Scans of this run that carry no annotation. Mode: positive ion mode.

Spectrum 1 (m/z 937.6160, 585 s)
937.4807 / 1
937.5847 / 100
937.6870 / 2
937.8488 / 1
937.9952 / 1

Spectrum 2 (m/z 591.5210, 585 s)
243.2108 / 9
261.2216 / 54
262.2245 / 11
313.2737 / 100
314.2775 / 23
317.2482 / 10
335.2580 / 78
336.2617 / 18
573.4873 / 43
574.4912 / 18

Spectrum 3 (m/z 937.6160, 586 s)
937.4813 / 1
937.5847 / 100
937.6850 / 2
937.9948 / 1

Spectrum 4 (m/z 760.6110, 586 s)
184.0741 / 100
185.0768 / 7

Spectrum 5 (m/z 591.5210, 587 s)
243.2101 / 9
261.2213 / 55
262.2248 / 11
313.2742 / 100
314.2763 / 22
317.2469 / 11
335.2578 / 76
336.2617 / 18
573.4872 / 43
574.4904 / 17

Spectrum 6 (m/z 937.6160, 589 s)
937.4677 / 1
937.5065 / 1
937.5854 / 100
937.6794 / 3

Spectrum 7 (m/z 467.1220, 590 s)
385.1786 / 100
386.1829 / 19
425.3260 / 12

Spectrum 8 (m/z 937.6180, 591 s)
937.4945 / 1
937.5850 / 100
937.6752 / 3

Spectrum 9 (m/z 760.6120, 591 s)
184.0741 / 100
185.0771 / 8

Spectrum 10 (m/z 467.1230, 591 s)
385.1780 / 100
386.1815 / 20

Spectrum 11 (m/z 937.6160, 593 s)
937.4998 / 1
937.5850 / 100
937.6764 / 2

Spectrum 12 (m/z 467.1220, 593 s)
385.1784 / 100
386.1803 / 25
387.1736 / 10
425.2156 / 10
425.3225 / 17

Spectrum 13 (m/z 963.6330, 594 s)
963.5023 / 1
963.6012 / 100
963.6941 / 3

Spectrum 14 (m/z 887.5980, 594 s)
575.2629 / 10
591.2585 / 19
592.2631 / 8
593.2472 / 8
608.2619 / 12
609.2701 / 100
610.2722 / 38
611.2511 / 30
612.2529 / 9
869.5527 / 9

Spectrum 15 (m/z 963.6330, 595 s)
963.4950 / 1
963.6006 / 100
963.6972 / 3

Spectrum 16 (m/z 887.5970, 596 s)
575.2654 / 9
591.2600 / 21
592.2657 / 7
608.2626 / 13
609.2703 / 100
610.2736 / 39
611.2540 / 37
612.2554 / 11
869.5560 / 7
870.5614 / 4

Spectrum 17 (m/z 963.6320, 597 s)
963.4995 / 1
963.6000 / 100
963.6959 / 3

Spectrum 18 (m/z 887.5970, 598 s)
575.2650 / 10
591.2613 / 18
592.2635 / 8
593.2482 / 7
608.2637 / 12
609.2694 / 100
610.2722 / 43
611.2563 / 34
612.2528 / 10
869.5557 / 6

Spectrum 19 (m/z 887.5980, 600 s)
575.2661 / 8
591.2588 / 21
592.2609 / 9
608.2604 / 14
609.2708 / 100
610.2736 / 43
611.2560 / 33
612.2547 / 8
869.5585 / 7
870.5561 / 5

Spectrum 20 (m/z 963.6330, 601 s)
923.5311 / 100
924.5256 / 66

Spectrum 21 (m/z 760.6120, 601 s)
184.0742 / 100
185.0770 / 8

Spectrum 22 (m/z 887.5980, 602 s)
575.2676 / 7
591.2600 / 17
592.2612 / 8
608.2618 / 14
609.2702 / 100
610.2734 / 38
611.2512 / 25
611.2816 / 7
612.2560 / 7
869.5576 / 8

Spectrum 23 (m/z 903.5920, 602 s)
605.2390 / 21
606.2426 / 45
607.2504 / 24
623.2487 / 20
624.2528 / 35
625.2630 / 100
626.2678 / 34
885.5511 / 79
886.5533 / 48
887.5564 / 16

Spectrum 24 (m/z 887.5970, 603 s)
575.2652 / 7
591.2592 / 20
592.2639 / 9
608.2597 / 13
609.2708 / 100
610.2723 / 41
611.2568 / 26
612.2505 / 6
869.5507 / 7
870.5510 / 4

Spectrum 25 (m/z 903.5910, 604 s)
605.2402 / 22
606.2435 / 47
607.2482 / 26
623.2487 / 20
624.2540 / 43
625.2632 / 100
626.2663 / 36
885.5501 / 74
886.5527 / 52
887.5578 / 20

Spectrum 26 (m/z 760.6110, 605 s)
184.0741 / 100
185.0772 / 8

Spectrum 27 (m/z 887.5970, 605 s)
575.2652 / 6
591.2584 / 21
592.2628 / 9
608.2613 / 13
609.2700 / 100
610.2734 / 37
611.2512 / 20
612.2520 / 5
869.5555 / 7
870.5605 / 5

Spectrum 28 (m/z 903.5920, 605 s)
605.2410 / 25
606.2432 / 47
607.2505 / 27
623.2498 / 18
624.2523 / 38
625.2625 / 100
626.2691 / 37
885.5490 / 77
886.5541 / 50
887.5590 / 20

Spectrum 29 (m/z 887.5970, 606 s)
575.2637 / 8
591.2599 / 21
592.2636 / 8
608.2635 / 13
609.2694 / 100
610.2730 / 39
611.2571 / 25
612.2586 / 5
869.5571 / 7
870.5582 / 4

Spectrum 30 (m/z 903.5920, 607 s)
605.2406 / 24
606.2440 / 50
607.2520 / 29
623.2491 / 19
624.2536 / 41
625.2644 / 100
626.2671 / 43
885.5503 / 81
886.5538 / 56
887.5554 / 20

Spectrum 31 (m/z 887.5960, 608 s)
575.2646 / 7
591.2587 / 21
592.2620 / 8
608.2631 / 12
609.2694 / 100
610.2742 / 39
611.2592 / 26
612.2513 / 6
869.5580 / 7
870.5595 / 5

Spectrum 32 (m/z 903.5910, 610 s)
605.2404 / 22
606.2441 / 43
607.2501 / 30
623.2491 / 19
624.2536 / 41
625.2651 / 100
626.2692 / 40
885.5507 / 80
886.5554 / 47
887.5592 / 18

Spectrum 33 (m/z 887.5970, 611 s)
575.2639 / 6
591.2604 / 20
592.2628 / 8
608.2621 / 14
609.2703 / 100
610.2739 / 42
611.2599 / 21
612.2578 / 6
869.5537 / 7
870.5593 / 5

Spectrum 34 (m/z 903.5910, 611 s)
575.2626 / 17
605.2396 / 21
606.2424 / 46
607.2495 / 24
623.2468 / 16
624.2545 / 41
625.2653 / 100
626.2679 / 39
885.5488 / 70
886.5543 / 49

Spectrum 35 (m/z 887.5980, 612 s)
575.2637 / 6
591.2600 / 19
592.2634 / 8
593.2511 / 5
608.2608 / 12
609.2696 / 100
610.2729 / 39
611.2578 / 20
612.2548 / 5
869.5544 / 6

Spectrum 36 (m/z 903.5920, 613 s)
605.2385 / 24
606.2423 / 50
607.2465 / 29
623.2496 / 15
624.2526 / 41
625.2635 / 100
626.2681 / 40
885.5495 / 84
886.5526 / 54
887.5601 / 20

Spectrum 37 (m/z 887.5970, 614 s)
575.2642 / 6
591.2591 / 19
592.2640 / 9
608.2634 / 13
609.2699 / 100
610.2733 / 38
611.2595 / 21
612.2536 / 4
869.5567 / 6
870.5562 / 4

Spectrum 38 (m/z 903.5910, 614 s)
605.2381 / 20
606.2425 / 50
607.2504 / 26
623.2503 / 17
624.2531 / 39
625.2642 / 100
626.2684 / 35
885.5500 / 73
886.5532 / 54
887.5603 / 19

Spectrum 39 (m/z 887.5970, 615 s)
575.2648 / 6
591.2603 / 21
592.2629 / 9
593.2533 / 4
608.2632 / 12
609.2706 / 100
610.2733 / 39
611.2614 / 18
612.2631 / 5
869.5541 / 6

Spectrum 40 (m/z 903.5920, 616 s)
605.2403 / 26
606.2417 / 47
607.2504 / 25
623.2493 / 21
624.2532 / 40
625.2639 / 100
626.2662 / 37
885.5494 / 78
886.5545 / 53
887.5587 / 18

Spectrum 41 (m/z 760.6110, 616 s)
184.0741 / 100
185.0765 / 8

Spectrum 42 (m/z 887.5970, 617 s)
575.2637 / 7
591.2601 / 21
592.2645 / 9
608.2620 / 13
609.2703 / 100
610.2729 / 39
611.2519 / 13
611.2841 / 6
869.5578 / 8
870.5595 / 5

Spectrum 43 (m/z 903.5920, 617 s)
605.2377 / 22
606.2432 / 49
607.2493 / 29
623.2493 / 21
624.2523 / 40
625.2634 / 100
626.2668 / 41
885.5497 / 82
886.5539 / 54
887.5583 / 22

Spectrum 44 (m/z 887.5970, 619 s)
575.2662 / 8
591.2602 / 24
592.2643 / 10
593.2558 / 5
608.2620 / 13
609.2706 / 100
610.2744 / 44
611.2628 / 19
869.5579 / 6
870.5604 / 4

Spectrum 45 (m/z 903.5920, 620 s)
575.2653 / 16
605.2402 / 23
606.2432 / 52
607.2493 / 30
623.2474 / 19
624.2534 / 42
625.2638 / 100
626.2681 / 41
885.5493 / 79
886.5560 / 55

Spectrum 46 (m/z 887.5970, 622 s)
575.2655 / 7
591.2606 / 19
592.2636 / 9
608.2630 / 13
609.2711 / 100
610.2730 / 39
611.2402 / 5
611.2748 / 10
869.5585 / 8
870.5582 / 5

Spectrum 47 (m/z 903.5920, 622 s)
605.2404 / 25
606.2440 / 53
607.2502 / 30
623.2490 / 21
624.2546 / 46
625.2639 / 100
626.2675 / 38
885.5491 / 80
886.5531 / 53
887.5618 / 18

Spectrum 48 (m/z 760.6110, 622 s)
184.0742 / 100
185.0770 / 9

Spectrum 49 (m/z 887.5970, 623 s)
575.2651 / 8
591.2606 / 22
592.2622 / 9
608.2614 / 13
609.2706 / 100
610.2726 / 39
611.2655 / 16
869.5562 / 7
870.5589 / 5

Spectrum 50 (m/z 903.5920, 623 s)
605.2389 / 23
606.2448 / 55
607.2491 / 25
623.2505 / 19
624.2523 / 47
625.2642 / 100
626.2668 / 43
885.5507 / 81
886.5554 / 59
887.5565 / 19

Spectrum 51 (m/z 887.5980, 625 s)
575.2656 / 6
591.2598 / 22
592.2648 / 10
593.2597 / 4
608.2617 / 12
609.2706 / 100
610.2737 / 39
611.2643 / 15
869.5573 / 8
870.5620 / 4

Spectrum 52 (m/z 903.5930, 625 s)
605.2389 / 23
606.2440 / 52
607.2471 / 28
623.2483 / 19
624.2540 / 42
625.2629 / 100
626.2675 / 35
885.5494 / 82
886.5523 / 52
887.5568 / 20

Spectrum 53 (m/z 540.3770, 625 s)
539.3836 / 1
539.5164 / 2
540.2813 / 1
540.3552 / 100
540.4224 / 3
540.5317 / 2
540.8570 / 59

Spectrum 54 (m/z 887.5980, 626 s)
575.2643 / 7
591.2604 / 21
592.2650 / 8
608.2582 / 12
609.2695 / 100
610.2737 / 38
611.2487 / 5
611.2781 / 9
869.5543 / 8
870.5623 / 4

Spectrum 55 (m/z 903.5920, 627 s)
605.2388 / 23
606.2428 / 58
607.2480 / 29
623.2490 / 18
624.2531 / 41
625.2634 / 100
626.2662 / 37
885.5505 / 78
886.5535 / 53
887.5566 / 17

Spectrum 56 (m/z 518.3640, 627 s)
517.3707 / 2
517.4462 / 1
518.2292 / 1
518.2856 / 1
518.3430 / 100
518.4078 / 4
518.4454 / 1
518.4725 / 1
518.8436 / 56

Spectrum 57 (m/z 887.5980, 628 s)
575.2656 / 8
591.2612 / 22
592.2643 / 10
608.2631 / 13
609.2706 / 100
610.2740 / 38
611.2499 / 7
611.2794 / 9
869.5576 / 7
870.5543 / 6

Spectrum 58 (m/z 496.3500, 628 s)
455.3102 / 100

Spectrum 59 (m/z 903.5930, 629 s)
605.2382 / 28
606.2421 / 56
607.2471 / 26
623.2504 / 20
624.2521 / 44
625.2648 / 100
626.2669 / 36
885.5501 / 81
886.5541 / 55
887.5580 / 20

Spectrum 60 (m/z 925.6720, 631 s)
924.5283 / 1
925.5422 / 3
925.6422 / 100
925.7319 / 3

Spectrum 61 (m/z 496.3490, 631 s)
124.0492 / 28
129.0542 / 73
133.0876 / 23
294.1781 / 24
323.1832 / 25
357.1468 / 95
371.1623 / 100
455.2737 / 37
455.3108 / 46
457.2956 / 53

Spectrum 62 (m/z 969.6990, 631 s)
799.5287 / 68
800.5228 / 33
801.5268 / 14
883.6196 / 100
884.6287 / 45
885.6363 / 11

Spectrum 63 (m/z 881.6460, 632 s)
605.2380 / 93
799.5296 / 100

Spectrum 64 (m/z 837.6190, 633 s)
837.5059 / 1
837.5901 / 100
837.6772 / 3

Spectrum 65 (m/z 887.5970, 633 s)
575.2646 / 8
576.2689 / 4
591.2609 / 22
592.2615 / 11
608.2617 / 14
609.2707 / 100
610.2737 / 39
611.2702 / 11
869.5554 / 9
870.5582 / 4

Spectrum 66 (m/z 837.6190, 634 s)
837.5037 / 1
837.5912 / 100
837.6794 / 3

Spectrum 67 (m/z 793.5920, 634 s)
793.4830 / 1
793.5648 / 100
793.6497 / 3

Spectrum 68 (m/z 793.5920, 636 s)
793.4796 / 1
793.5647 / 100
793.6513 / 3

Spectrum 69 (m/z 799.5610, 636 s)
184.0744 / 100
519.2931 / 71
521.3078 / 83
782.5683 / 72

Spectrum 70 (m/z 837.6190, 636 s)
836.5743 / 1
837.4882 / 1
837.5903 / 100
837.6799 / 2

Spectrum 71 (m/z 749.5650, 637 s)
749.4601 / 1
749.5386 / 100
749.6215 / 3

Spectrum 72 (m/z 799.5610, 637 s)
184.0733 / 99
519.2938 / 84
521.3086 / 100
782.5707 / 70

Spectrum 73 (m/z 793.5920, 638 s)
335.2574 / 87
337.2721 / 94
597.4838 / 53
615.4962 / 100
616.5015 / 51

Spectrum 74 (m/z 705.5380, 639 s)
705.1323 / 1
705.4331 / 1
705.5131 / 100
705.5932 / 3

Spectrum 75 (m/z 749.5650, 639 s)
577.5162 / 100
705.4991 / 83

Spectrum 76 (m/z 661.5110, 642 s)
551.3301 / 55
607.3900 / 100
608.3888 / 30

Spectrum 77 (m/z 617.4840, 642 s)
616.5075 / 1
617.3889 / 1
617.4602 / 100
617.5333 / 3

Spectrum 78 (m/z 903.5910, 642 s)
575.2663 / 18
605.2388 / 30
606.2442 / 61
607.2468 / 28
623.2482 / 20
624.2526 / 41
625.2645 / 100
626.2691 / 39
885.5499 / 84
886.5528 / 55

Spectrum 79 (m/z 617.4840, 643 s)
616.4514 / 1
616.5684 / 1
617.3938 / 1
617.4603 / 100
617.5323 / 3

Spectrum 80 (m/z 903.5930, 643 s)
575.2637 / 18
605.2390 / 25
606.2434 / 57
607.2482 / 27
624.2532 / 39
625.2643 / 100
626.2678 / 37
885.5500 / 81
886.5519 / 55
887.5525 / 16

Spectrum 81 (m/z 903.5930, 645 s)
605.2374 / 24
606.2437 / 52
607.2495 / 24
623.2476 / 16
624.2527 / 36
625.2650 / 100
626.2687 / 36
885.5501 / 71
886.5541 / 49
887.5600 / 17

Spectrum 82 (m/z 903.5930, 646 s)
605.2386 / 28
606.2442 / 52
607.2481 / 27
623.2497 / 16
624.2538 / 37
625.2648 / 100
626.2667 / 39
885.5501 / 79
886.5543 / 52
887.5581 / 17

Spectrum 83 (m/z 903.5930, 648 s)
575.2664 / 17
605.2386 / 27
606.2436 / 56
607.2484 / 29
623.2498 / 16
624.2557 / 38
625.2659 / 100
626.2696 / 39
885.5502 / 76
886.5551 / 49

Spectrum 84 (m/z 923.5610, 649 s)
645.2321 / 100
646.2347 / 43
647.2348 / 11
799.5494 / 6

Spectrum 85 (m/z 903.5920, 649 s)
575.2664 / 19
605.2388 / 26
606.2436 / 58
607.2491 / 30
624.2536 / 39
625.2646 / 100
626.2676 / 40
885.5515 / 82
886.5550 / 53
887.5568 / 17

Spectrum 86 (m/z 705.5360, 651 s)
311.2976 / 13
495.2668 / 13
551.3257 / 49
552.3316 / 23
579.3569 / 44
607.3930 / 75
608.3938 / 49
609.3991 / 14
663.4547 / 100
664.4552 / 53

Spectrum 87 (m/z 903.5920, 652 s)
575.2656 / 18
605.2390 / 29
606.2433 / 61
607.2503 / 29
624.2540 / 36
625.2652 / 100
626.2685 / 37
885.5505 / 77
886.5526 / 49
887.5573 / 19

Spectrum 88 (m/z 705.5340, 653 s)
311.2908 / 11
495.2664 / 12
551.3292 / 33
552.3264 / 26
579.3622 / 37
580.3701 / 13
607.3916 / 70
608.3908 / 39
663.4522 / 100
664.4597 / 45

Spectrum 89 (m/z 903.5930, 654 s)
575.2636 / 18
605.2385 / 29
606.2444 / 57
607.2477 / 30
623.2509 / 15
624.2527 / 40
625.2647 / 100
626.2686 / 37
885.5522 / 71
886.5556 / 46

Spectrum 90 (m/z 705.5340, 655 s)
311.2888 / 10
495.2681 / 14
551.3323 / 40
552.3325 / 22
579.3596 / 37
580.3616 / 15
607.3923 / 64
608.3964 / 42
663.4539 / 100
664.4559 / 50

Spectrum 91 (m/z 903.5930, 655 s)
575.2648 / 17
605.2382 / 31
606.2421 / 65
607.2491 / 31
624.2525 / 40
625.2643 / 100
626.2680 / 41
885.5501 / 79
886.5528 / 48
887.5552 / 16

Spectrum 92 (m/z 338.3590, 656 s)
256.2642 / 100
257.2680 / 19
298.3116 / 3

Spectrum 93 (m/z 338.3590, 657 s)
256.2641 / 100
257.2671 / 18

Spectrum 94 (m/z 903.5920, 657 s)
575.2665 / 20
605.2393 / 33
606.2424 / 67
607.2477 / 27
623.2493 / 16
624.2523 / 41
625.2646 / 100
626.2670 / 36
885.5495 / 73
886.5550 / 44

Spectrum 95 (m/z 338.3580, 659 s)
256.2641 / 100
257.2672 / 18

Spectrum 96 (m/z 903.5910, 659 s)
575.2661 / 18
605.2392 / 36
606.2427 / 69
607.2481 / 33
623.2482 / 18
624.2541 / 42
625.2639 / 100
626.2679 / 39
885.5499 / 77
886.5566 / 49

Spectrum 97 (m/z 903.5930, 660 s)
575.2648 / 17
605.2400 / 35
606.2422 / 67
607.2479 / 32
623.2496 / 20
624.2540 / 39
625.2646 / 100
626.2688 / 38
885.5505 / 75
886.5536 / 45

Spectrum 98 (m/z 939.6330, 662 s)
553.3895 / 100

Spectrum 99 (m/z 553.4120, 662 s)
263.1984 / 6
313.1813 / 100
314.1844 / 16
315.1808 / 7

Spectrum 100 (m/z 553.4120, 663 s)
263.1982 / 6
313.1813 / 100
314.1845 / 18
315.1796 / 7

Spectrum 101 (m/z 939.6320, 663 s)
553.3906 / 100

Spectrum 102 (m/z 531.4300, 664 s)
71.0861 / 10
73.0287 / 10
85.1017 / 14
97.1016 / 12
105.0013 / 100
111.1175 / 14
123.0120 / 21
273.1883 / 15
291.1993 / 17
345.2090 / 51

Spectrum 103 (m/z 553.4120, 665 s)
263.1982 / 6
313.1812 / 100
314.1842 / 19
315.1801 / 7

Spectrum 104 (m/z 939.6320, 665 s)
553.3896 / 100

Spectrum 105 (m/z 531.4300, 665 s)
71.0862 / 11
73.0288 / 10
85.1016 / 13
97.1019 / 13
105.0013 / 100
111.1173 / 14
123.0118 / 21
273.1882 / 15
291.1989 / 14
345.2098 / 46

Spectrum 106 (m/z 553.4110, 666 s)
263.1984 / 6
313.1811 / 100
313.2329 / 3
314.1842 / 19
315.1792 / 6

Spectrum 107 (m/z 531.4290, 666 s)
73.0286 / 10
85.1019 / 14
97.1020 / 12
105.0015 / 100
111.1176 / 14
123.0122 / 20
273.1885 / 14
291.1992 / 15
345.2103 / 47
346.2135 / 10

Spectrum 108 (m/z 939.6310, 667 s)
553.3902 / 100

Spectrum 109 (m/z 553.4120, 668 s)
263.1986 / 6
313.1813 / 100
313.2333 / 4
314.1848 / 18
315.1803 / 6

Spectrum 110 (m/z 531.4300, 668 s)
73.0290 / 11
85.1018 / 13
97.1020 / 13
105.0014 / 100
111.1177 / 14
123.0119 / 20
273.1891 / 15
291.1993 / 15
345.2097 / 46
346.2125 / 10

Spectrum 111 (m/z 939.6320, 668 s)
553.3900 / 100

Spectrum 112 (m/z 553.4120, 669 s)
263.1994 / 6
313.1812 / 100
314.1843 / 19
315.1790 / 7

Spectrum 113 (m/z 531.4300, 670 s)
71.0859 / 11
85.1020 / 13
97.1018 / 14
105.0013 / 100
111.1174 / 15
123.0120 / 20
273.1890 / 16
291.1996 / 16
345.2098 / 50
346.2125 / 11

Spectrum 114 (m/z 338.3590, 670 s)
83.0858 / 41
95.0862 / 27
97.1019 / 50
109.1022 / 27
111.1176 / 36
135.1175 / 32
149.1331 / 29
303.3049 / 87
321.3155 / 100
322.3190 / 28

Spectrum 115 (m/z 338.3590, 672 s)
83.0860 / 37
95.0860 / 26
97.1018 / 47
109.1022 / 23
111.1176 / 33
135.1178 / 33
149.1334 / 29
303.3048 / 78
321.3156 / 100
322.3198 / 24

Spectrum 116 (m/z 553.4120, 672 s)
263.1989 / 6
313.1808 / 100
314.1845 / 17
315.1800 / 8

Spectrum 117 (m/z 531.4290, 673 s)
71.0852 / 12
85.1020 / 12
97.1015 / 12
105.0016 / 100
111.1176 / 16
123.0119 / 21
273.1891 / 15
291.1998 / 16
345.2086 / 44
346.2132 / 13

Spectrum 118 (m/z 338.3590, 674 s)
83.0855 / 40
95.0859 / 26
97.1015 / 48
111.1178 / 33
135.1174 / 32
149.1332 / 28
256.2635 / 45
303.3051 / 73
321.3149 / 100
322.3182 / 26

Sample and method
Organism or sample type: Camellia sinensis
Material: green tea
Data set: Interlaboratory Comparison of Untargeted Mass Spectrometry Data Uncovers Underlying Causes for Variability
